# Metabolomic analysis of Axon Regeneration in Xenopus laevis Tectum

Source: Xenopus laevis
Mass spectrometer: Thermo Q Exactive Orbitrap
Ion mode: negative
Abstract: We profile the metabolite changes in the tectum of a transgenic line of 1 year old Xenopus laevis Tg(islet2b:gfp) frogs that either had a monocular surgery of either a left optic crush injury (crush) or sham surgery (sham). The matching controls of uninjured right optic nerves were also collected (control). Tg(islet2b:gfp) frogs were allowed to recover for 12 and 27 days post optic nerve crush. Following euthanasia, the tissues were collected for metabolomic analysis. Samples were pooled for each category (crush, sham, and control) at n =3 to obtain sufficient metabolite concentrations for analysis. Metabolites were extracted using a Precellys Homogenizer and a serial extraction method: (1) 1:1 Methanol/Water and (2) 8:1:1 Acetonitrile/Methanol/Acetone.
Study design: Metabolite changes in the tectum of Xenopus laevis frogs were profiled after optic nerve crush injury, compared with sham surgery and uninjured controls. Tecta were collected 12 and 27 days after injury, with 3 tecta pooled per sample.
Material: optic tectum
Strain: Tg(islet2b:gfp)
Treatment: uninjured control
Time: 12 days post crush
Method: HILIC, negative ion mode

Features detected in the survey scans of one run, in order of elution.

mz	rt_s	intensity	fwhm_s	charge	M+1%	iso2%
159.869	327	2.7e4	7	-	-	-
75.008	327	2.6e4	7	-	-	-
114.016	327	2.6e4	8	-	-	-
166.833	327	2.6e4	4	-	-	-
194.988	327	2.5e4	12	-	-	-
226.065	327	2.5e4	4	-	-	-
142.981	327	2.5e4	4	-	-	-
88.003	327	2.4e4	7	-	-	-
120.928	327	2.4e4	4	-	-	-
144.977	327	2.3e4	5	-	-	-
382.164	327	2.3e4	12	-	-	-
194.103	327	2.3e4	4	-	-	-
321.211	327	2.2e4	4	-	-	-
196.912	327	2.2e4	6	-	-	-
236.087	327	2.2e4	4	-	-	-
286.854	327	2.2e4	5	-	-	-
246.093	327	2.1e4	10	-	-	-
263.018	327	2.1e4	4	-	-	-
345.184	327	2.1e4	5	-	-	-
219.091	327	2.1e4	7	-	-	-
344.979	327	1.9e4	10	-	-	-
163.839	327	1.9e4	4	-	-	-
87.008	327	1.9e4	4	-	-	-
71.013	327	1.8e4	6	-	-	-
296.883	327	1.7e4	5	-	-	-
270.880	327	1.7e4	5	-	-	-
142.896	327	1.7e4	7	-	-	-
256.060	327	1.7e4	7	-	-	-
266.089	327	1.7e4	7	-	-	-
203.947	327	1.6e4	7	-	-	-
314.113	327	1.5e4	7	-	-	-
181.903	327	1.5e4	4	-	-	-
293.176	327	1.4e4	4	-	-	-
145.050	327	1.4e4	4	-	-	-
164.102	327	1.4e4	4	-	-	-
204.889	327	1.4e4	4	-	-	-
294.983	327	1.4e4	12	-	-	-
161.071	327	1.4e4	5	-	-	-
280.909	327	1.4e4	4	-	-	-
178.815	327	1.3e4	9	-	-	-
192.863	327	1.3e4	6	-	-	-
188.915	327	1.3e4	8	-	-	-
153.991	327	1.3e4	7	-	-	-
97.028	327	1.2e4	8	-	-	-
133.040	327	1.2e4	12	-	-	-
136.107	327	1.2e4	4	-	-	-
293.007	327	1.2e4	13	-	-	-
225.897	327	1.2e4	12	-	-	-
288.852	327	1.2e4	7	-	-	-
260.039	327	1.1e4	8	-	-	-
208.059	327	1.1e4	10	-	-	-
285.036	327	1.1e4	4	-	-	-
164.004	327	1.1e4	9	-	-	-
245.947	327	1.1e4	12	-	-	-
194.860	327	1.1e4	7	-	-	-
236.078	327	1.1e4	8	-	-	-
358.852	327	1.0e4	6	-	-	-
193.926	327	1.0e4	7	-	-	-
280.043	327	1.0e4	6	-	-	-
150.925	327	9.6e3	7	-	-	-
183.920	327	9.5e3	9	-	-	-
332.123	327	9.2e3	13	-	-	-
242.070	327	9.1e3	10	-	-	-
176.817	327	9.0e3	8	-	-	-
130.874	327	8.9e3	9	-	-	-
184.038	327	8.5e3	6	-	-	-
334.076	327	8.5e3	7	-	-	-
261.980	327	8.5e3	9	-	-	-
258.985	327	8.5e3	7	-	-	-
87.723	327	8.4e3	3	-	-	-
329.132	327	8.4e3	12	-	-	-
298.151	327	8.3e3	8	-	-	-
258.057	327	8.2e3	3	-	-	-
137.024	327	7.4e3	13	-	-	-
115.014	327	7.2e3	10	-	-	-
96.959	327	6.8e3	10	-	-	-
233.931	327	6.8e3	9	-	-	-
87.721	327	6.7e3	4	-	-	-
422.231	327	6.6e3	17	-	-	-
206.944	327	6.3e3	12	-	-	-
142.974	328	1.3e4	12	-	-	-
322.112	328	9.0e3	9	-	-	-
87.722	328	8.7e3	4	-	-	-
240.065	328	7.6e3	6	-	-	-
259.963	328	7.3e3	16	-	-	-
409.192	328	6.6e3	8	-	-	-
131.034	328	6.1e3	19	-	-	-
158.990	330	2.1e5	4	-	-	-
138.859	330	1.9e5	7	-	-	-
256.050	330	1.2e5	7	1	10	29
235.084	330	1.0e5	8	-	-	-
381.161	330	1.0e5	8	-	-	-
91.004	330	9.9e4	6	-	-	-
222.080	330	5.9e4	8	-	-	-
236.096	330	5.6e4	8	1	13	40
189.931	330	5.5e4	7	-	-	-
232.109	330	5.2e4	7	-	-	-
184.886	330	4.7e4	7	-	-	-
206.013	330	4.3e4	8	-	-	-
130.957	330	4.2e4	3	-	-	-
172.090	330	3.6e4	9	-	-	-
157.870	330	3.4e4	6	-	-	-
107.993	330	3.2e4	9	-	-	-
186.883	330	3.1e4	7	-	-	-
246.125	330	2.8e4	4	-	-	-
186.918	330	2.5e4	8	-	-	-
91.006	330	2.5e4	8	-	-	-
91.011	330	2.5e4	7	-	-	-
224.077	330	2.3e4	8	-	-	-
90.993	330	2.3e4	7	-	-	-
168.875	330	2.3e4	8	-	-	-
252.109	330	2.3e4	8	-	-	-
129.975	330	2.1e4	7	-	-	-
90.994	330	2.1e4	4	-	-	-
252.099	330	1.8e4	6	-	-	-
305.964	330	1.8e4	7	-	-	-
307.961	330	1.6e4	7	-	-	-
254.763	330	1.6e4	7	-	-	-
172.094	330	1.6e4	8	-	-	-
193.918	330	1.4e4	4	-	-	-
254.107	330	1.3e4	6	-	-	-
163.839	330	1.3e4	3	-	-	-
191.931	330	1.3e4	14	-	-	-
265.148	330	1.2e4	6	-	-	-
170.872	330	1.2e4	8	-	-	-
117.018	330	1.2e4	17	-	-	-
150.941	330	1.2e4	5	-	-	-
172.109	330	1.1e4	14	-	-	-
151.025	330	1.1e4	6	-	-	-
194.924	330	9.8e3	8	-	-	-
275.008	330	9.6e3	13	-	-	-
238.858	330	9.4e3	13	-	-	-
172.095	330	9.3e3	7	-	-	-
121.003	330	9.3e3	6	-	-	-
332.849	330	9.2e3	7	-	-	-
172.063	330	8.9e3	8	-	-	-
320.087	330	8.9e3	10	-	-	-
173.868	330	8.6e3	8	-	-	-
146.045	330	8.4e3	6	-	-	-
160.954	330	8.1e3	13	-	-	-
325.185	330	8.1e3	19	-	-	-
323.060	330	7.8e3	6	-	-	-
118.004	330	7.4e3	6	-	-	-
113.023	330	7.3e3	10	-	-	-
266.859	330	6.1e3	6	-	-	-
155.873	331	1.9e5	8	-	-	-
125.899	331	1.5e5	3	-	-	-
125.898	331	1.1e5	3	-	-	-
221.800	331	6.6e4	4	-	-	-
223.799	331	6.5e4	7	1	18	57
245.044	331	4.3e4	8	-	-	-
248.887	331	2.2e4	12	-	-	-
275.108	331	1.6e4	15	-	-	-
127.000	331	1.6e4	7	-	-	-
105.959	331	1.5e4	4	-	-	-
119.034	331	1.3e4	8	-	-	-
247.041	331	1.2e4	8	-	-	-
423.208	331	1.1e4	8	-	-	-
287.152	331	1.1e4	4	-	-	-
300.097	331	1.1e4	17	-	-	-
178.920	331	8.8e3	9	-	-	-
161.026	331	8.2e3	7	-	-	-
185.022	331	7.8e3	13	-	-	-
135.912	331	7.7e3	8	-	-	-
242.052	331	7.0e3	7	-	-	-
161.045	331	6.3e3	12	-	-	-
336.078	333	6.9e3	15	-	-	-
136.909	335	2.7e4	4	-	-	-
112.987	335	1.1e4	9	-	-	-
384.161	335	8.0e3	16	-	-	-
208.934	335	7.9e3	15	-	-	-
172.957	335	7.4e3	5	-	-	-
82.971	336	2.1e5	5	-	-	-
136.861	336	1.8e5	14	-	-	-
231.082	336	1.7e5	4	-	-	-
102.956	336	1.5e5	4	-	-	-
105.018	336	1.3e5	7	-	-	-
221.053	336	1.2e5	12	-	-	-
180.972	336	1.2e5	16	-	-	-
138.859	336	8.5e4	8	-	-	-
170.944	336	4.8e4	4	-	-	-
262.120	336	4.2e4	4	-	-	-
255.072	336	4.0e4	4	1	12	-
223.050	336	4.0e4	8	-	-	-
104.953	336	3.9e4	4	-	-	-
128.034	336	3.4e4	13	-	-	-
248.961	336	3.3e4	12	-	-	-
264.935	336	3.2e4	4	-	-	-
157.011	336	3.0e4	17	-	-	-
258.916	336	2.9e4	12	-	-	-
157.872	336	2.9e4	8	-	-	-
179.902	336	2.8e4	4	-	-	-
185.076	336	2.6e4	15	-	-	-
218.963	336	2.5e4	4	-	-	-
254.906	336	1.8e4	4	-	-	-
94.924	336	1.6e4	4	-	-	-
238.932	336	1.5e4	12	-	-	-
230.078	336	1.4e4	6	-	-	-
116.927	336	1.3e4	4	-	-	-
299.099	336	1.2e4	7	-	-	-
250.884	336	1.1e4	7	-	-	-
227.794	336	1.0e4	4	-	-	-
316.875	336	9.9e3	5	-	-	-
129.962	336	9.8e3	5	-	-	-
172.941	336	8.8e3	19	-	-	-
160.915	336	8.7e3	5	-	-	-
348.896	336	7.5e3	9	-	-	-
187.041	336	7.0e3	12	-	-	-
257.919	336	6.7e3	14	-	-	-
326.904	336	6.7e3	15	-	-	-
272.932	336	6.6e3	10	-	-	-
311.169	336	6.4e3	17	-	-	-
124.006	336	6.3e3	15	-	-	-
82.953	338	4.4e4	5	-	-	-
107.993	338	1.2e4	8	-	-	-
125.899	339	5.3e4	4	-	-	-
179.055	339	4.3e4	7	-	-	-
173.084	339	2.6e4	6	-	-	-
332.922	339	8.0e3	12	-	-	-
180.899	340	6.0e4	5	-	-	-
159.869	340	6.9e3	5	-	-	-
136.862	342	1.3e5	7	-	-	-
225.061	342	8.6e4	7	-	-	-
189.931	342	1.1e4	8	-	-	-
105.018	343	3.2e4	4	-	-	-
218.963	344	1.5e4	15	-	-	-
174.955	344	7.9e3	8	-	-	-
182.896	346	6.4e3	7	-	-	-
180.972	347	8.5e4	8	-	-	-
180.899	347	2.0e4	8	-	-	-
132.867	359	3.3e4	6	-	-	-
134.865	359	1.4e4	8	-	-	-
91.002	363	1.7e5	5	1	8	3
160.841	363	2.6e4	6	-	-	-
190.928	363	2.0e4	5	-	-	-
102.956	363	1.1e4	4	-	-	-
180.899	363	1.0e4	6	-	-	-
264.935	363	1.0e4	7	-	-	-
164.835	363	8.4e3	5	-	-	-
258.916	363	7.9e3	7	-	-	-
180.972	365	6.2e4	5	-	-	-
80.974	365	5.3e4	4	-	-	-
128.959	365	3.4e4	5	-	-	-
248.961	365	2.7e4	6	-	-	-
162.838	365	2.6e4	6	-	-	-
82.971	365	1.8e4	4	-	-	-
170.944	365	1.5e4	7	-	-	-
104.953	365	1.3e4	6	-	-	-
170.870	365	1.1e4	5	-	-	-
316.948	365	1.1e4	6	-	-	-
238.932	365	1.1e4	7	-	-	-
89.023	365	7.3e3	5	-	-	-
127.000	365	7.2e3	7	-	-	-
113.988	365	6.8e3	7	-	-	-
172.867	365	6.7e3	7	-	-	-
137.008	365	6.4e3	4	-	-	-
180.972	371	3.9e4	4	-	-	-
162.838	371	2.6e4	4	-	-	-
160.841	371	2.5e4	4	-	-	-
190.928	371	1.7e4	4	-	-	-
316.948	371	9.9e3	4	-	-	-
132.867	371	9.8e3	3	-	-	-
170.870	371	9.3e3	4	-	-	-
172.867	371	6.3e3	4	-	-	-
164.835	371	6.2e3	4	-	-	-
160.841	381	5.7e4	4	-	-	-
162.838	381	5.4e4	4	-	-	-
180.972	381	4.4e4	6	-	-	-
196.072	381	4.2e4	5	-	-	-
190.928	381	2.6e4	6	-	-	-
164.835	381	1.7e4	6	-	-	-
170.870	381	1.6e4	6	-	-	-
172.867	381	1.2e4	6	-	-	-
102.956	381	1.2e4	4	-	-	-
170.944	381	1.0e4	10	-	-	-
134.864	381	8.5e3	4	-	-	-
258.916	381	8.2e3	4	-	-	-
264.060	381	8.0e3	8	-	-	-
127.000	381	6.1e3	4	-	-	-
92.006	383	1.1e4	7	-	-	-
180.899	383	9.9e3	6	-	-	-
196.947	383	6.7e3	4	-	-	-
82.971	386	1.4e4	8	-	-	-
105.018	386	9.9e3	3	-	-	-
104.953	386	6.2e3	8	-	-	-
162.838	387	7.0e4	3	-	-	-
196.072	387	3.3e4	4	-	-	-
172.087	387	3.2e4	4	1	12	-
190.928	387	2.6e4	4	-	-	-
132.867	387	1.5e4	4	-	-	-
180.899	387	1.1e4	4	-	-	-
134.864	387	9.2e3	4	-	-	-
180.972	394	4.0e4	4	-	-	-
248.961	394	2.0e4	4	-	-	-
170.870	394	1.7e4	3	-	-	-
170.944	394	9.0e3	4	-	-	-
258.916	394	8.7e3	4	-	-	-
316.948	394	8.3e3	4	-	-	-
238.932	394	6.1e3	4	-	-	-
160.841	395	7.2e4	3	-	-	-
162.838	395	6.9e4	3	-	-	-
190.928	395	2.3e4	3	-	-	-
164.835	395	2.2e4	3	-	-	-
172.867	395	1.0e4	3	-	-	-
180.899	395	9.7e3	4	-	-	-
134.864	395	9.5e3	3	-	-	-
102.956	395	8.5e3	5	-	-	-
134.865	395	6.8e3	3	-	-	-
105.018	400	1.2e4	5	-	-	-
162.838	401	6.5e4	3	-	-	-
80.974	401	6.4e4	4	-	-	-
160.841	401	5.4e4	3	-	-	-
172.087	401	4.6e4	9	1	10	-
82.971	401	2.3e4	4	-	-	-
208.064	401	2.2e4	9	1	10	37
92.006	401	1.6e4	6	-	-	-
170.943	401	1.1e4	3	-	-	-
180.899	401	9.8e3	3	1	9	52
82.953	401	9.5e3	5	-	-	-
134.864	401	8.7e3	3	-	-	-
158.990	401	6.6e3	5	-	-	-
104.953	401	6.3e3	3	-	-	-
248.887	401	6.1e3	10	-	-	-
180.972	402	6.4e4	9	-	-	-
102.956	402	3.0e4	5	-	-	-
196.072	402	2.5e4	7	1	5	-
132.867	402	2.4e4	7	-	-	-
89.023	402	9.2e3	5	-	-	-
196.947	402	8.3e3	7	-	-	-
129.975	402	7.5e3	5	-	-	-
93.007	402	6.6e3	6	-	-	-
113.988	402	6.6e3	9	-	-	-
127.000	402	6.1e3	7	-	-	-
160.841	404	1.1e5	7	1	3	96
164.835	404	3.1e4	6	-	-	-
170.870	404	2.5e4	7	-	-	-
172.867	404	1.5e4	7	-	-	-
136.862	404	6.6e3	14	-	-	-
189.931	404	6.3e3	12	-	-	-
160.841	405	9.0e4	3	1	3	-
190.928	405	2.9e4	7	1	2	-
248.961	405	2.9e4	8	-	-	-
258.916	405	1.2e4	7	-	-	-
215.032	405	7.3e3	9	-	-	-
158.846	405	6.3e3	12	-	-	-
164.835	406	2.5e4	5	-	-	-
134.864	406	1.2e4	8	-	-	-
316.948	406	1.2e4	8	-	-	-
238.932	406	1.1e4	8	-	-	-
82.971	406	1.1e4	3	-	-	-
180.899	406	1.1e4	4	-	-	-
92.006	406	7.7e3	3	-	-	-
164.835	410	2.0e4	3	-	-	-
80.974	415	4.9e4	3	-	-	-
92.006	415	1.1e4	3	-	-	-
128.958	415	1.1e4	5	-	-	-
112.984	416	1.9e5	4	-	-	-
160.841	416	1.2e5	3	-	-	-
162.838	416	1.1e5	3	-	-	-
164.835	416	3.4e4	3	-	-	-
190.928	416	3.0e4	3	-	-	-
170.870	416	2.3e4	4	-	-	-
248.961	416	1.8e4	4	-	-	-
172.867	416	1.4e4	5	-	-	-
180.899	416	1.2e4	4	-	-	-
258.916	416	1.0e4	3	-	-	-
158.846	416	7.3e3	10	-	-	-
316.948	416	7.3e3	4	-	-	-
80.974	419	1.9e4	7	-	-	-
134.864	419	9.9e3	4	-	-	-
91.002	420	1.7e5	4	-	-	-
160.841	427	1.4e5	4	-	-	-
80.974	427	5.1e4	4	-	-	-
190.928	427	3.6e4	5	-	-	-
170.870	427	2.9e4	5	-	-	-
132.867	427	2.6e4	4	-	-	-
102.956	427	2.0e4	3	-	-	-
134.864	427	1.5e4	5	-	-	-
92.006	427	1.3e4	3	-	-	-
258.916	427	1.2e4	6	-	-	-
158.846	427	1.0e4	7	-	-	-
82.953	427	8.6e3	5	-	-	-
204.944	427	7.8e3	8	-	-	-
104.953	427	6.9e3	6	-	-	-
189.931	427	6.3e3	10	-	-	-
180.972	428	3.5e4	4	-	-	-
172.087	428	3.2e4	7	1	12	-
180.899	428	1.5e4	5	-	-	-
208.064	428	1.5e4	7	1	14	30
170.944	428	1.2e4	5	-	-	-
134.865	428	1.0e4	6	-	-	-
136.862	428	7.1e3	6	-	-	-
162.838	429	9.0e4	3	-	-	-
132.867	429	1.7e4	3	-	-	-
248.961	429	1.4e4	5	-	-	-
316.948	429	7.9e3	6	-	-	-
160.841	430	9.0e4	6	-	-	-
80.974	432	3.4e4	4	-	-	-
92.006	432	8.1e3	6	-	-	-
164.835	438	2.7e4	4	-	-	-
